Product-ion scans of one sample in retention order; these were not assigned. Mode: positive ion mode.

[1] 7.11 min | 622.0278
111.0756 [5.0], 137.0132 [5.2], 173.1338 [10.8]
226.0515 [7.1], 226.9530 [4.8], 243.9372 [5.4]
247.9449 [6.1], 269.9948 [6.1], 270.9182 [5.8]
270.9560 [5.8], 283.0158 [7.1], 296.9506 [6.5]
304.9545 [5.4], 305.2156 [5.0], 319.2320 [5.6]
321.0094 [5.8], 329.9668 [5.2], 339.2933 [6.7]
349.9277 [5.8], 362.2429 [7.6], 378.0231 [7.4]
388.0798 [6.1], 412.0688 [6.7], 455.9861 [5.2]
461.6969 [6.1], 465.8595 [6.1], 491.6672 [5.6]
498.2064 [5.8], 505.2080 [5.2], 526.1922 [5.4]
540.0035 [10.2], 558.0145 [12.3], 570.1671 [6.1]
585.1326 [5.8], 613.2702 [5.4], 622.0307 [100.0]

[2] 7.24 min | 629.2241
82.9488 [7.7], 191.0702 [7.1], 273.1047 [8.0]
305.2070 [12.1], 337.1087 [7.7], 353.1144 [6.4]
427.0645 [6.4], 427.9111 [6.8], 438.1727 [6.6]
439.1313 [7.1], 441.1401 [9.3], 441.1927 [20.0]
442.1925 [10.7], 453.1437 [8.9], 457.2098 [6.4]
469.1768 [7.7], 470.1975 [11.2], 471.1671 [8.2]
477.2874 [8.4], 480.1801 [6.4], 495.1726 [8.4]
500.2047 [7.7], 515.2244 [6.4], 529.1866 [6.4]
541.2071 [15.9], 541.3439 [6.8], 542.2019 [13.4]
542.2401 [9.3], 569.2092 [59.5], 570.2081 [52.6]
571.1992 [25.5], 591.0175 [10.2], 597.2020 [15.3]
600.2065 [8.7], 602.8243 [11.8], 629.2324 [100.0]

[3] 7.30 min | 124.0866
84.9608 [5.0], 97.0075 [8.9], 124.0887 [100.0]

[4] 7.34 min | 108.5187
87.0047 [23.2], 96.0096 [8.1], 98.0095 [7.8]
98.5126 [100.0], 103.2806 [12.0], 106.5104 [5.7]

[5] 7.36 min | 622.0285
125.9924 [4.4], 243.1841 [9.4], 247.9279 [9.6]
262.9554 [4.6], 269.0765 [6.1], 271.0470 [5.2]
274.9510 [4.4], 286.9411 [5.7], 291.9398 [7.8]
306.9934 [5.5], 323.0269 [5.5], 330.2016 [5.7]
331.9521 [9.4], 333.9560 [4.6], 351.9952 [5.0]
365.1253 [8.2], 365.1515 [8.4], 371.9527 [5.9]
391.9717 [5.2], 395.9747 [9.0], 414.2069 [4.8]
427.9992 [6.7], 455.9928 [5.2], 474.0894 [4.8]
475.9858 [5.2], 479.0722 [7.1], 505.2960 [5.7]
511.1919 [5.2], 516.1472 [7.1], 541.0197 [13.2]
547.2173 [4.6], 560.7104 [4.6], 573.6565 [5.2]
610.7929 [4.8], 619.3734 [9.9], 622.0311 [100.0]

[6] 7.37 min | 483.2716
97.0983 [5.4], 101.0609 [8.1], 155.0091 [11.0]
164.9101 [7.1], 181.1310 [5.6], 204.0776 [5.4]
208.1099 [14.0], 213.0768 [5.4], 233.0153 [6.9]
237.2204 [6.4], 242.0978 [5.6], 242.2778 [6.6]
247.0561 [5.6], 251.0647 [16.7], 252.0733 [13.7]
256.0952 [9.3], 270.1009 [7.6], 293.0987 [5.6]
311.2585 [85.5], 312.2607 [20.1], 313.2750 [100.0]
314.2760 [42.2], 315.2849 [5.9], 332.0882 [6.1]
340.8687 [5.9], 346.2549 [8.1], 360.0773 [10.0]
370.9216 [5.6], 391.2169 [6.4], 391.2434 [6.1]
408.0305 [5.9], 443.0007 [6.4], 447.2529 [8.1]
448.7436 [6.6], 449.4892 [5.6], 461.1481 [6.6]

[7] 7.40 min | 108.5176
87.0050 [21.4], 89.5019 [3.7], 95.5114 [7.5]
96.0123 [9.9], 98.0131 [11.9], 98.5129 [100.0]
100.5139 [12.9]

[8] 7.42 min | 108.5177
87.0012 [100.0], 96.0106 [80.3], 104.0108 [18.0]
107.0145 [37.7]

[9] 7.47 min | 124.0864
84.0426 [8.5], 124.0881 [100.0]

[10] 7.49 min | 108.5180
87.0060 [19.4], 89.5177 [8.9], 96.0071 [6.3]
97.5149 [17.1], 98.5117 [100.0], 105.0137 [7.1]

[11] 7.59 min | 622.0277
91.9983 [8.3], 131.0051 [9.0], 211.0640 [5.2]
244.0865 [6.4], 246.9091 [7.6], 247.9377 [5.0]
254.9330 [4.8], 272.9285 [5.0], 280.9844 [6.4]
288.9192 [4.8], 296.9427 [5.5], 301.9203 [5.0]
307.1801 [8.3], 309.9575 [4.8], 331.9518 [4.3]
333.0218 [5.5], 338.1168 [4.8], 362.2189 [5.0]
365.1418 [8.6], 392.3289 [5.5], 401.0829 [5.5]
421.2646 [6.0], 425.0009 [4.8], 429.2239 [4.8]
431.9169 [4.8], 455.9632 [8.6], 475.9996 [5.5]
477.8826 [5.0], 480.2210 [5.0], 501.1545 [5.0]
532.9836 [6.0], 534.3210 [6.0], 535.1993 [7.1]
540.0095 [4.8], 581.8544 [6.7], 622.0298 [100.0]

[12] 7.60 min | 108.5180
86.0058 [48.1], 87.0073 [100.0], 96.0077 [88.9]
96.1252 [24.1]

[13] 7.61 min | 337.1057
93.0658 [4.8], 113.1215 [2.9], 119.0846 [2.2]
133.0941 [1.8], 148.0529 [2.3], 155.1397 [2.1]
165.0549 [2.9], 167.0680 [3.4], 183.0206 [4.4]
184.9453 [3.0], 185.1796 [3.4], 196.8993 [2.9]
201.0583 [3.1], 203.1800 [3.5], 232.0867 [3.1]
234.0472 [4.0], 235.1603 [2.9], 263.2420 [3.4]
280.2646 [17.2], 282.2778 [2.0], 290.9641 [3.0]
310.9973 [2.2], 319.2567 [2.6], 321.1842 [2.6]
327.8894 [2.0], 333.0551 [2.1], 335.2455 [4.2]
337.1060 [100.0]

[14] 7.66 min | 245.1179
77.0419 [17.8], 124.0825 [11.9], 131.0488 [27.7]
133.9798 [12.9], 158.0687 [5.4], 161.0375 [12.9]
172.0594 [9.9], 188.0726 [14.9], 189.0543 [82.7]
190.0592 [28.7], 199.1542 [7.9], 203.8695 [11.4]
214.0615 [6.4], 219.0764 [12.9], 221.0043 [13.9]
229.0896 [15.3], 243.0971 [10.9], 245.1215 [100.0]

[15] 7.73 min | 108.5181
86.0043 [59.6], 87.0044 [100.0], 87.0941 [59.6]
90.9446 [44.7], 96.0113 [95.8], 98.0184 [83.0]
99.0108 [44.7], 106.0312 [25.5]

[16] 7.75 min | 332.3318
91.0559 [8.3], 119.0426 [8.0], 119.0855 [94.8]
120.0886 [11.0], 149.0573 [62.0], 150.0627 [5.5]
154.9422 [4.9], 175.0391 [7.4], 212.2307 [25.8]
214.2597 [5.8], 264.8858 [4.0], 281.1869 [8.3]
284.8945 [6.8], 287.9572 [4.0], 303.0906 [6.8]
308.1046 [9.5], 314.0701 [3.7], 332.3346 [100.0]

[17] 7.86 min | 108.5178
77.9966 [74.3], 86.9959 [100.0], 96.0114 [94.3]

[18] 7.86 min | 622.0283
97.1021 [7.7], 124.9404 [9.0], 126.9978 [8.7]
171.1745 [7.1], 207.9929 [9.6], 239.1576 [7.4]
252.1593 [8.0], 259.1008 [11.9], 259.9832 [7.4]
269.9487 [10.6], 271.9271 [8.4], 274.9292 [8.0]
290.9251 [6.8], 296.2950 [12.2], 299.8065 [6.8]
300.7791 [13.2], 301.1410 [13.5], 308.2755 [7.1]
309.9730 [7.7], 318.1010 [7.1], 352.9939 [12.5]
371.9699 [7.7], 373.9727 [8.0], 376.9056 [14.1]
404.1753 [7.7], 415.9759 [8.0], 454.9590 [11.6]
457.9572 [7.4], 465.1082 [7.1], 511.7574 [9.3]
540.0127 [13.8], 553.3441 [9.0], 619.3117 [11.3]
619.7597 [10.9], 620.5086 [7.1], 622.0267 [100.0]

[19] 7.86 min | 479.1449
166.9148 [9.1], 177.0888 [7.3], 182.0701 [5.9]
194.9019 [6.4], 215.1386 [8.7], 221.0953 [12.8]
231.1331 [6.4], 251.0396 [23.3], 251.0689 [100.0]
251.3148 [8.2], 252.0726 [37.5], 267.8631 [6.4]
269.0821 [12.8], 271.8473 [8.2], 272.0903 [9.6]
283.1143 [5.9], 303.0352 [9.6], 303.0908 [10.5]
310.9041 [5.9], 332.9787 [7.8], 336.1128 [15.5]
342.0529 [6.8], 356.0145 [8.2], 368.9660 [11.4]
389.9904 [9.6], 400.0852 [14.2], 415.2169 [10.5]
437.1127 [5.9], 444.4835 [12.3], 454.1659 [8.2]
454.5241 [12.3], 457.2293 [7.8], 458.1598 [8.2]
476.0840 [9.6], 476.4047 [6.4], 477.3269 [15.1]

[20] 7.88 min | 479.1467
191.8977 [10.9], 196.9805 [10.4], 220.9271 [9.4]
229.9151 [7.9], 236.9278 [15.3], 251.0095 [9.9]
251.0684 [100.0], 252.0757 [44.1], 257.0073 [6.9]
265.7348 [5.4], 269.0758 [25.2], 288.8809 [8.4]
292.0909 [8.4], 300.9093 [11.4], 328.8102 [6.9]
331.0484 [10.4], 347.0337 [9.4], 370.1458 [8.9]
371.0959 [9.9], 397.0748 [9.4], 415.1230 [9.4]
415.2109 [29.7], 427.1007 [5.4], 441.1053 [13.9]
443.1526 [13.4], 443.3415 [10.9], 443.9858 [13.9]
454.2317 [6.9], 461.3579 [6.4], 477.1164 [10.9]
477.3155 [7.4]

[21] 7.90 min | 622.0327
133.0278 [5.4], 167.8754 [6.5], 208.9578 [4.7]
212.9163 [6.3], 226.0631 [5.1], 248.9932 [6.0]
249.1936 [5.4], 249.9352 [6.9], 251.9311 [4.5]
254.9204 [4.9], 265.0041 [6.0], 267.1468 [5.4]
290.9161 [4.7], 311.8993 [8.3], 343.9928 [4.5]
393.9582 [7.4], 403.0433 [4.9], 407.2240 [4.9]
411.0861 [4.9], 451.2202 [8.5], 477.2304 [8.5]
477.9991 [5.1], 492.6903 [4.5], 540.0198 [4.5]
540.1503 [5.4], 547.2491 [5.1], 558.0276 [5.6]
560.9901 [5.1], 563.2329 [6.5], 565.1452 [6.0]
566.2402 [7.4], 568.5240 [6.0], 579.0605 [4.5]
619.1017 [6.0], 619.3053 [4.5], 622.0327 [100.0]

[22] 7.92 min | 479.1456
90.9785 [13.8], 99.9889 [9.7], 136.9281 [8.3]
153.1025 [7.8], 165.1193 [11.5], 172.9566 [10.6]
175.0428 [10.6], 200.1144 [8.3], 217.1929 [8.8]
223.0295 [10.6], 233.0815 [9.7], 250.2193 [8.8]
251.0693 [100.0], 252.0700 [15.2], 269.0772 [29.5]
270.0868 [8.3], 291.0766 [9.7], 316.6740 [15.2]
331.0739 [11.1], 333.0865 [9.7], 337.1122 [13.4]
339.2963 [9.7], 351.2002 [8.3], 352.1712 [16.6]
377.7748 [7.8], 382.8716 [8.3], 412.9385 [7.4]
415.2175 [10.6], 426.9811 [9.7], 434.1852 [7.8]
439.3129 [10.6], 441.3471 [7.8], 451.1183 [13.4]
467.2105 [11.1], 477.2861 [7.8], 477.3173 [12.4]

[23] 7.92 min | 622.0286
210.9137 [5.1], 225.1240 [5.1], 225.9269 [9.1]
229.0902 [8.0], 243.9437 [7.8], 251.0803 [5.3]
281.1178 [7.6], 287.9442 [4.7], 301.0981 [4.9]
345.0624 [6.7], 352.9436 [6.2], 365.1447 [5.1]
393.9040 [6.0], 415.9860 [5.8], 421.7754 [5.1]
441.1228 [7.1], 443.5046 [4.7], 449.9707 [6.4]
452.4723 [7.6], 470.5576 [4.9], 478.9694 [5.3]
483.6962 [5.1], 501.2143 [5.1], 521.3671 [8.7]
538.2418 [5.3], 539.9670 [10.4], 548.2041 [5.3]
555.1233 [6.2], 560.1962 [7.3], 565.1758 [7.1]
565.2322 [4.9], 593.0277 [6.9], 600.8406 [10.2]
619.4069 [5.1], 620.3900 [5.1], 622.0241 [100.0]

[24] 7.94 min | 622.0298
209.1282 [6.4], 210.9230 [4.9], 224.1023 [4.5]
241.9555 [4.5], 262.2321 [5.5], 269.9438 [6.6]
285.9400 [4.1], 287.9438 [5.3], 289.9404 [4.5]
292.9211 [5.5], 307.0858 [4.5], 331.9505 [11.1]
365.1342 [5.7], 373.1750 [4.7], 393.9566 [4.3]
399.9744 [3.9], 408.9601 [5.3], 413.9833 [4.1]
415.9768 [4.3], 448.8445 [4.5], 455.9924 [5.3]
473.0293 [4.1], 475.9994 [4.7], 477.0029 [4.7]
487.2998 [4.7], 511.7562 [7.8], 540.0021 [10.7]
547.2348 [4.3], 559.5134 [8.4], 566.2086 [5.7]
577.0930 [4.5], 580.8862 [4.1], 592.2015 [4.9]
600.0292 [4.3], 615.5056 [4.1], 622.0319 [100.0]

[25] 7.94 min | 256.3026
109.0930 [40.2], 119.0166 [17.4], 133.0873 [28.3]
155.0534 [20.7], 161.0608 [84.8], 178.9209 [21.7]
183.9611 [27.2], 184.0547 [18.5], 189.0453 [31.5]
198.0630 [19.6], 199.0793 [37.0], 201.0543 [30.4]
205.0524 [31.5], 212.9951 [17.4], 217.0302 [21.7]
217.0507 [43.5], 217.0838 [28.3], 221.1875 [25.0]
227.0726 [72.8], 228.2358 [27.2], 229.0506 [100.0]
230.0498 [14.1], 231.0641 [17.4], 236.9364 [37.0]
237.1846 [39.1], 237.9482 [23.9], 243.0683 [29.3]
256.3045 [95.7]

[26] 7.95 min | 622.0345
81.0607 [10.4], 107.9654 [7.4], 113.1316 [10.9]
133.1073 [6.5], 207.0698 [7.6], 215.0335 [5.7]
232.9157 [6.8], 245.9390 [10.6], 287.9410 [7.4]
290.9310 [13.1], 301.1389 [5.7], 302.0134 [7.1]
320.9968 [8.7], 321.2424 [7.4], 323.0917 [7.4]
326.1365 [9.8], 336.9948 [5.7], 337.1078 [6.0]
338.1092 [6.5], 351.9521 [8.4], 358.0972 [7.6]
391.0468 [7.1], 393.9827 [6.5], 507.2383 [7.1]
512.2004 [7.6], 518.7153 [7.1], 523.2797 [7.1]
532.7653 [9.8], 539.9896 [12.8], 551.7223 [6.0]
559.7228 [6.3], 588.9359 [6.0], 597.3113 [10.4]
597.7266 [7.1], 619.3871 [7.1], 622.0296 [100.0]

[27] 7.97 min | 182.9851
84.9602 [9.7], 89.9399 [9.3], 96.9770 [6.2]
97.9044 [7.3], 97.9678 [6.6], 98.1168 [5.5]
113.9628 [6.6], 117.9843 [45.3], 131.9739 [13.1]
136.0916 [6.2], 140.0367 [9.7], 141.0654 [5.9]
141.9559 [57.4], 144.0020 [8.3], 148.9651 [3.8]
152.0347 [9.7], 154.0870 [8.3], 159.0188 [6.6]
159.9229 [7.3], 159.9702 [100.0], 160.9700 [4.8]
161.0334 [30.4], 161.9702 [19.0], 162.0046 [9.0]
163.0012 [7.3], 167.0114 [8.6], 170.0210 [7.3]
173.0452 [7.6], 176.9730 [3.8], 177.9790 [21.4]
179.0020 [10.4], 182.9823 [8.0]

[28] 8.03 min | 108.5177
87.0048 [100.0], 98.0171 [33.6]

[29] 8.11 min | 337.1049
82.9431 [3.9], 119.0842 [7.1], 151.1106 [12.1]
163.1485 [5.8], 183.1414 [5.0], 190.8626 [4.2]
205.9481 [7.1], 217.0639 [8.2], 229.0957 [3.9]
239.2456 [10.0], 248.9398 [4.2], 262.2505 [9.7]
265.1391 [6.3], 266.0781 [4.5], 270.8510 [5.5]
287.0685 [5.3], 296.1461 [4.7], 307.7839 [3.7]
330.9235 [4.2], 335.2383 [5.8], 337.1047 [100.0]

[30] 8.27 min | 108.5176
77.9986 [14.7], 87.0039 [61.6], 88.3156 [5.0]
96.0094 [12.4], 98.4667 [14.3], 98.5136 [100.0]
104.5020 [10.5]

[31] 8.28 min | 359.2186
83.0871 [7.6], 174.9616 [8.9], 188.9145 [7.8]
191.2216 [3.0], 214.1054 [5.7], 220.9315 [5.9]
221.1200 [6.5], 239.0219 [3.5], 265.1826 [6.2]
279.0365 [4.6], 292.8369 [4.6], 294.2034 [5.1]
306.8918 [6.8], 314.0356 [4.9], 316.9120 [4.9]
333.8507 [5.1], 335.0159 [7.6], 347.6637 [5.4]
349.0576 [5.7], 349.2446 [5.9], 352.2089 [5.4]
359.2188 [100.0]

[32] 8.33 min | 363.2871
82.0665 [8.0], 95.0483 [7.6], 161.1331 [8.0]
172.9749 [12.1], 221.0812 [5.7], 226.9472 [7.6]
252.9115 [10.6], 267.0443 [6.4], 300.8948 [6.1]
311.9239 [7.2], 313.0259 [5.3], 339.0078 [7.6]
343.1933 [9.9], 349.0503 [8.7], 363.2915 [100.0]

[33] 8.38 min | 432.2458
87.0413 [17.0], 140.0575 [8.0], 151.1124 [9.5]
156.1462 [11.7], 161.0096 [8.7], 165.1250 [9.5]
165.1698 [10.2], 179.1489 [8.3], 199.0273 [10.2]
201.0093 [8.7], 226.9547 [23.5], 233.1930 [12.5]
235.9294 [8.0], 251.0925 [8.7], 257.1065 [9.5]
262.0735 [9.9], 269.1068 [20.5], 273.1036 [8.0]
277.1412 [11.0], 283.1105 [13.3], 285.1027 [9.1]
287.1117 [9.5], 288.1199 [8.0], 317.1866 [8.3]
335.1916 [28.4], 349.1689 [17.4], 356.8319 [8.7]
367.1769 [38.3], 368.8161 [10.2], 381.1959 [8.7]
385.1981 [15.5], 386.1583 [9.9], 418.0271 [8.7]
421.2233 [8.7], 430.3792 [9.1], 432.2438 [100.0]

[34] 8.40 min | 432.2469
81.0609 [6.1], 109.0306 [4.6], 121.1043 [4.6]
129.0497 [4.6], 138.9826 [7.0], 153.0551 [6.7]
156.8832 [4.6], 171.0362 [5.0], 181.1097 [8.3]
211.0189 [4.6], 229.0712 [4.8], 257.1460 [6.1]
262.8902 [6.3], 265.9734 [5.0], 269.1090 [5.9]
287.1090 [5.7], 288.1078 [5.2], 297.1033 [5.0]
307.1620 [6.1], 317.1669 [4.8], 335.2650 [6.1]
349.1675 [13.0], 354.1687 [6.1], 367.1114 [6.1]
367.1493 [6.5], 367.1754 [13.5], 372.7124 [7.8]
380.4642 [5.2], 385.1912 [13.3], 393.1991 [5.0]
421.2345 [5.9], 421.7166 [6.1], 421.7457 [5.9]
422.2268 [5.4], 430.2335 [10.7], 432.2455 [100.0]

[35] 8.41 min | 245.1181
84.9578 [10.8], 140.9175 [15.5], 159.0442 [10.8]
173.0705 [10.3], 186.0937 [11.7], 187.0431 [9.4]
189.0519 [37.1], 198.0469 [10.8], 199.0454 [8.0]
211.0735 [8.9], 215.0742 [8.0], 219.0759 [17.4]
227.1308 [11.3], 228.0652 [5.2], 229.0882 [23.0]
230.1021 [14.6], 231.0765 [15.0], 245.1196 [100.0]

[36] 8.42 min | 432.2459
91.0514 [8.0], 101.0209 [9.6], 107.0862 [7.3]
129.0547 [10.3], 131.0817 [7.3], 133.1044 [8.6]
145.0473 [7.3], 163.1150 [10.0], 187.0566 [12.6]
191.0234 [7.0], 231.0907 [7.0], 237.1476 [7.6]
267.0915 [7.0], 271.1536 [7.3], 276.0942 [10.0]
276.2233 [11.3], 287.1136 [8.0], 290.9318 [8.0]
293.1114 [7.3], 297.1710 [10.0], 317.1755 [20.3]
331.1656 [9.3], 335.1904 [18.9], 348.1123 [8.3]
349.1654 [22.3], 350.1777 [8.0], 357.2204 [10.0]
367.1791 [18.6], 384.6960 [11.0], 385.1926 [15.9]
395.9634 [12.0], 421.1552 [8.3], 429.2450 [7.6]
429.3156 [17.6], 430.3264 [27.2], 432.2458 [100.0]

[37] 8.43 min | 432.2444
93.0686 [6.6], 95.0488 [8.4], 127.0414 [9.1]
151.0392 [8.4], 169.0244 [13.3], 177.1292 [9.1]
231.0869 [10.5], 232.9189 [7.3], 245.0923 [9.4]
247.0867 [14.7], 251.0969 [9.1], 255.0905 [7.3]
273.1071 [9.4], 276.2071 [7.0], 308.0865 [7.3]
317.1766 [10.8], 318.1873 [6.6], 335.1531 [9.1]
335.2153 [11.2], 337.0370 [8.7], 360.6928 [10.5]
367.1792 [39.2], 369.1525 [7.0], 372.1709 [7.7]
374.7048 [9.4], 381.1353 [9.1], 381.7062 [10.5]
387.2071 [8.0], 391.6504 [9.8], 397.0888 [8.0]
397.1927 [6.6], 400.7422 [8.4], 429.2625 [7.0]
429.3217 [18.5], 430.3204 [23.1], 432.2443 [100.0]

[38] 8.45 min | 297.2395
84.0355 [10.2], 90.9813 [21.6], 147.0804 [9.3]
162.9178 [5.1], 179.0705 [8.9], 181.1635 [11.4]
190.0414 [14.8], 213.0543 [5.9], 227.9845 [7.6]
228.9602 [6.8], 231.0914 [11.9], 231.8943 [7.6]
233.1391 [17.8], 233.8960 [6.8], 286.0074 [7.6]
295.2650 [7.6], 297.2407 [100.0]

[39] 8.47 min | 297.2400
128.0611 [9.4], 148.0457 [12.4], 168.9926 [9.0]
172.0530 [7.5], 175.0395 [16.2], 175.9830 [6.0]
201.9543 [7.5], 203.9420 [6.4], 213.0504 [11.3]
250.9363 [9.8], 251.9209 [4.9], 278.2705 [6.4]
292.8896 [7.9], 297.2409 [100.0]

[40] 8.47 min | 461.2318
85.0665 [9.9], 86.0340 [8.7], 105.0750 [8.4]
125.0213 [7.8], 136.1185 [6.1], 139.0388 [7.5]
147.0013 [7.5], 185.0549 [6.4], 189.0084 [5.8]
219.0051 [6.7], 220.0334 [11.3], 237.0332 [5.8]
241.0450 [7.2], 244.0770 [7.2], 249.0806 [6.4]
256.1012 [8.7], 261.0954 [6.1], 264.1108 [9.0]
280.8647 [5.8], 281.0974 [18.0], 299.1117 [14.5]
300.1181 [9.3], 300.1355 [8.7], 318.2074 [7.5]
318.8230 [7.2], 321.0604 [9.9], 322.1135 [23.8]
336.2389 [7.8], 380.2014 [7.2], 400.2382 [6.7]
418.1985 [7.8], 419.0975 [7.0], 439.3450 [7.5]
444.2035 [6.7], 459.3006 [8.4], 461.2274 [100.0]

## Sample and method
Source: Citrus sinensis
Mass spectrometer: maXis 4G
Study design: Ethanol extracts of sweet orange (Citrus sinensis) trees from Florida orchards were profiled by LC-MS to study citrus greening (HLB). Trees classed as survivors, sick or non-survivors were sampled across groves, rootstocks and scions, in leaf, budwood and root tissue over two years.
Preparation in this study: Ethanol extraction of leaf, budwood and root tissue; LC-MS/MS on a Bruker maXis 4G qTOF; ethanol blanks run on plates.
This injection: material: Leaf; strain: Valencia scion; genotype: rootstock Swingle; disease rating: 4; setting: orchard grove; health: Sick; extract: ethanol
Data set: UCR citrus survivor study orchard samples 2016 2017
